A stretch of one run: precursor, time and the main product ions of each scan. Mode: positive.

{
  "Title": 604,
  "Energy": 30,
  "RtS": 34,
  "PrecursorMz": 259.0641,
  "peak_list": [[122.924, 0.91], [191.077, 1.00]]
}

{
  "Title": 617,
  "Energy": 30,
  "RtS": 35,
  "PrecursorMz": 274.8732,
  "peak_list": [[122.924, 1.00], [191.077, 0.05], [207.051, 0.30]]
}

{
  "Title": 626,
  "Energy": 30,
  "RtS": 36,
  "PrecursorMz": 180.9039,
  "peak_list": [[44.049, 0.01], [61.028, 0.01], [70.065, 0.01], [72.081, 0.01], [84.044, 0.01], [84.081, 0.01], [85.028, 0.01], [102.055, 0.01], [127.039, 0.01], [144.066, 0.01], [145.049, 0.01], [162.063, 0.01], [162.076, 0.01], [175.120, 0.01], [180.904, 1.00]]
}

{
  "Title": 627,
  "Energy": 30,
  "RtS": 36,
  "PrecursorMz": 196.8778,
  "peak_list": [[82.037, 0.04], [137.069, 0.43], [138.053, 0.55], [162.064, 0.16], [179.090, 1.00], [180.074, 0.35], [196.878, 0.78]]
}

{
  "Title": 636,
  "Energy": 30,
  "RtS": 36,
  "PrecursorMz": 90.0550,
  "peak_list": [[44.049, 1.00], [90.055, 0.47]]
}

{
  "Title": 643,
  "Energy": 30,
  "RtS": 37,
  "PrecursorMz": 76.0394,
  "peak_list": [[58.065, 0.01], [76.039, 1.00]]
}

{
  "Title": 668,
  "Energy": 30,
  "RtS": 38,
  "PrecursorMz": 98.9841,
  "peak_list": [[80.974, 0.01], [98.984, 1.00]]
}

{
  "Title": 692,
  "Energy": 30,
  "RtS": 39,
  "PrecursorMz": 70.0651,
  "peak_list": [[70.065, 1.00]]
}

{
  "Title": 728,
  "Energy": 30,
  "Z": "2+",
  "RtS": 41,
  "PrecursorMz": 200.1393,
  "peak_list": [[70.065, 0.21], [84.081, 0.09], [99.055, 0.08], [101.071, 0.28], [127.050, 0.07], [127.086, 0.09], [129.066, 0.23], [129.102, 0.05], [136.589, 0.14], [155.082, 0.08], [155.118, 0.11], [158.092, 0.05], [175.119, 0.48], [183.113, 1.00], [184.116, 0.11], [200.139, 0.65], [215.114, 0.04], [255.145, 0.05], [272.172, 0.25], [312.167, 0.07], [329.193, 0.38], [330.194, 0.06]]
}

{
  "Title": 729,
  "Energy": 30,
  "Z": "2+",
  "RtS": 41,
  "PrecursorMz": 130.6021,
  "peak_list": [[60.056, 0.08], [69.070, 0.07], [70.065, 0.37], [71.049, 0.10], [84.044, 0.51], [84.081, 1.00], [85.084, 0.06], [86.096, 0.69], [112.076, 0.04], [112.087, 0.12], [114.091, 0.19], [147.113, 0.12]]
}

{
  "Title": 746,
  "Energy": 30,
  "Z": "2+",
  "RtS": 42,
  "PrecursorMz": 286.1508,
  "peak_list": [[70.065, 0.30], [112.087, 0.06], [115.087, 0.02], [116.070, 0.08], [127.087, 0.15], [154.061, 0.06], [155.081, 0.06], [158.093, 0.02], [175.119, 0.04], [181.097, 0.02], [209.092, 0.04], [226.119, 0.03], [227.102, 0.14], [251.114, 0.03], [252.098, 0.04], [255.145, 0.03], [268.140, 0.04], [269.124, 0.09], [286.151, 1.00], [329.193, 0.04], [416.225, 0.16], [417.229, 0.03]]
}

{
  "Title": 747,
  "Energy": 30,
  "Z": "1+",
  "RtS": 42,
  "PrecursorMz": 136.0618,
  "peak_list": [[72.044, 0.04], [136.062, 1.00]]
}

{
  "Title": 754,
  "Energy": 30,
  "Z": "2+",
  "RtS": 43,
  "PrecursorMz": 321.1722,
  "peak_list": [[70.065, 1.00], [72.081, 0.18], [86.060, 0.06], [117.066, 0.16], [127.087, 0.16], [129.102, 0.05], [141.102, 0.14], [145.061, 0.14], [155.081, 0.10], [169.097, 0.06], [175.119, 0.08], [249.145, 0.41], [249.647, 0.09], [255.146, 0.06], [312.166, 0.05], [329.193, 0.37], [383.204, 0.05], [400.230, 0.80], [401.233, 0.14], [414.234, 0.06], [497.283, 0.17], [498.287, 0.05]]
}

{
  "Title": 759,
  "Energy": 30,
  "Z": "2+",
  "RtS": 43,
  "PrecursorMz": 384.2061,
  "peak_list": [[84.081, 0.11], [86.060, 0.79], [101.071, 0.67], [110.071, 0.15], [129.066, 0.25], [129.102, 0.14], [143.082, 0.23], [156.077, 0.12], [171.076, 0.25], [235.143, 0.11], [244.166, 0.14], [301.187, 0.21], [320.177, 1.00], [320.678, 0.28], [372.225, 0.10], [396.187, 0.22], [469.277, 0.42], [481.252, 0.30], [526.299, 0.57], [527.300, 0.13], [639.346, 0.39], [640.349, 0.12]]
}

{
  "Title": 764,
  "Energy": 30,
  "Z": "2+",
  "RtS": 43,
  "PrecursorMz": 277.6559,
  "peak_list": [[70.065, 1.00], [84.045, 0.06], [84.081, 0.08], [127.087, 0.46], [130.050, 0.07], [130.086, 0.05], [148.061, 0.08], [155.081, 0.19], [175.119, 0.12], [213.087, 0.11], [249.145, 0.09], [255.145, 0.12], [312.167, 0.06], [329.193, 0.20], [383.205, 0.05], [400.230, 0.48], [401.233, 0.09], [457.253, 0.06]]
}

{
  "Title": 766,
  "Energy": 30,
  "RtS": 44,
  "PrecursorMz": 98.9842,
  "peak_list": [[80.974, 0.01], [98.984, 1.00]]
}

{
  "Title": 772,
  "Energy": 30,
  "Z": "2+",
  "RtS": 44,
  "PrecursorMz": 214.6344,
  "peak_list": [[55.054, 0.05], [70.065, 0.36], [71.068, 0.13], [72.081, 1.00], [84.081, 0.06], [86.060, 0.05], [86.097, 0.05], [116.070, 0.10], [117.074, 0.04], [127.087, 0.08], [129.103, 0.07], [141.066, 0.04], [155.081, 0.42], [169.096, 0.04], [175.119, 0.17], [197.103, 0.10], [272.172, 0.08], [312.167, 0.05], [329.193, 0.29], [330.196, 0.05]]
}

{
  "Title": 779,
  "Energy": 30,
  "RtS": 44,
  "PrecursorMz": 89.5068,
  "peak_list": [[44.049, 1.00], [77.999, 0.08], [87.004, 0.05]]
}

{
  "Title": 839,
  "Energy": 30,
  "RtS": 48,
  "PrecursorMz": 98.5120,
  "peak_list": [[80.974, 1.00]]
}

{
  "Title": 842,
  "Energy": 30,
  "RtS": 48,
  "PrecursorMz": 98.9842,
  "peak_list": [[80.974, 0.01], [98.984, 1.00]]
}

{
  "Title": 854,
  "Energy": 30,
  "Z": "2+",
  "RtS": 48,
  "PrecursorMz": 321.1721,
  "peak_list": [[70.065, 1.00], [72.081, 0.18], [86.060, 0.06], [117.066, 0.13], [127.086, 0.16], [141.102, 0.15], [145.061, 0.11], [155.081, 0.13], [169.097, 0.05], [175.118, 0.08], [249.145, 0.34], [249.646, 0.08], [255.144, 0.06], [272.172, 0.05], [312.167, 0.05], [329.193, 0.31], [330.196, 0.05], [400.231, 0.72], [401.234, 0.11], [414.234, 0.06], [497.283, 0.15], [498.288, 0.05]]
}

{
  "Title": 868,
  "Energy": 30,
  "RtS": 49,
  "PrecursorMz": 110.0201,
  "peak_list": [[42.034, 0.11], [68.993, 0.05], [77.999, 0.99], [87.004, 1.00], [88.004, 0.08]]
}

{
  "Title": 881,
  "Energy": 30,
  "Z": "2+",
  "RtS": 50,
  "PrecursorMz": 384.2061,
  "peak_list": [[84.081, 0.12], [86.060, 0.95], [101.071, 0.71], [110.071, 0.14], [129.066, 0.27], [129.102, 0.11], [143.082, 0.30], [156.077, 0.17], [171.076, 0.39], [235.142, 0.20], [244.165, 0.20], [301.187, 0.27], [320.176, 1.00], [320.678, 0.36], [372.223, 0.11], [396.188, 0.22], [469.277, 0.48], [470.280, 0.12], [481.251, 0.33], [526.298, 0.63], [527.300, 0.14], [639.346, 0.43]]
}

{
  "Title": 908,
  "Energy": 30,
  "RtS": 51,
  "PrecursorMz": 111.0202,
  "peak_list": [[42.034, 0.12], [77.999, 0.13], [78.999, 0.35], [83.049, 0.04], [87.004, 0.14], [88.004, 1.00], [89.002, 0.09], [97.009, 0.12]]
}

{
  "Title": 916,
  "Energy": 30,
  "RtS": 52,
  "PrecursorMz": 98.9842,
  "peak_list": [[71.049, 0.01], [77.999, 0.01], [80.974, 0.01], [98.984, 1.00]]
}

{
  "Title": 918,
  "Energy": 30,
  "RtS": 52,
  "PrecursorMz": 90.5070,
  "peak_list": [[44.049, 1.00], [88.004, 0.07]]
}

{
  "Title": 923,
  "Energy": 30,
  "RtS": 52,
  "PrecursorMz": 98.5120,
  "peak_list": [[77.999, 0.93], [80.973, 1.00], [87.004, 0.70]]
}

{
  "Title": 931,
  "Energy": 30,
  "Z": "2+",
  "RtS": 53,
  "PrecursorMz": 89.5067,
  "peak_list": [[42.034, 0.14], [44.049, 1.00], [68.993, 0.08], [77.999, 0.80], [82.997, 0.09], [87.004, 0.59], [89.506, 0.05], [113.964, 0.39], [131.974, 0.09]]
}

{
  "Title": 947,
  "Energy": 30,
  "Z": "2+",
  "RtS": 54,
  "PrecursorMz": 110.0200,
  "peak_list": [[68.993, 0.06], [77.999, 1.00], [78.500, 0.05], [87.004, 0.93], [87.505, 0.05], [88.004, 0.09], [89.507, 0.35], [98.512, 0.23], [99.512, 0.05], [113.964, 0.29], [131.974, 0.09]]
}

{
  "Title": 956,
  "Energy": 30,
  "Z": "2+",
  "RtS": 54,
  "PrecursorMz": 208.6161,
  "peak_list": [[60.044, 1.00], [70.029, 0.06], [70.065, 0.26], [84.081, 0.25], [85.028, 0.06], [86.060, 0.05], [89.071, 0.05], [110.071, 0.05], [116.070, 0.06], [117.066, 0.34], [125.071, 0.09], [127.086, 0.08], [136.590, 0.21], [144.065, 0.11], [145.061, 0.14], [158.092, 0.05], [174.968, 0.06], [175.119, 0.48], [255.144, 0.06], [272.172, 0.36], [312.166, 0.06], [329.193, 0.28]]
}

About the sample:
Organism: Lacticaseibacillus casei
Instrument: Thermo Orbitrap Exploris 120
Dose: 1.5 mM
Time: 2 hours
Treatment: hydrogen peroxide oxidative stress
Material: bacterial cells
Medium: MRS
Method: positive ion mode, reversed phase
Genotype: evolved strain
Dataset: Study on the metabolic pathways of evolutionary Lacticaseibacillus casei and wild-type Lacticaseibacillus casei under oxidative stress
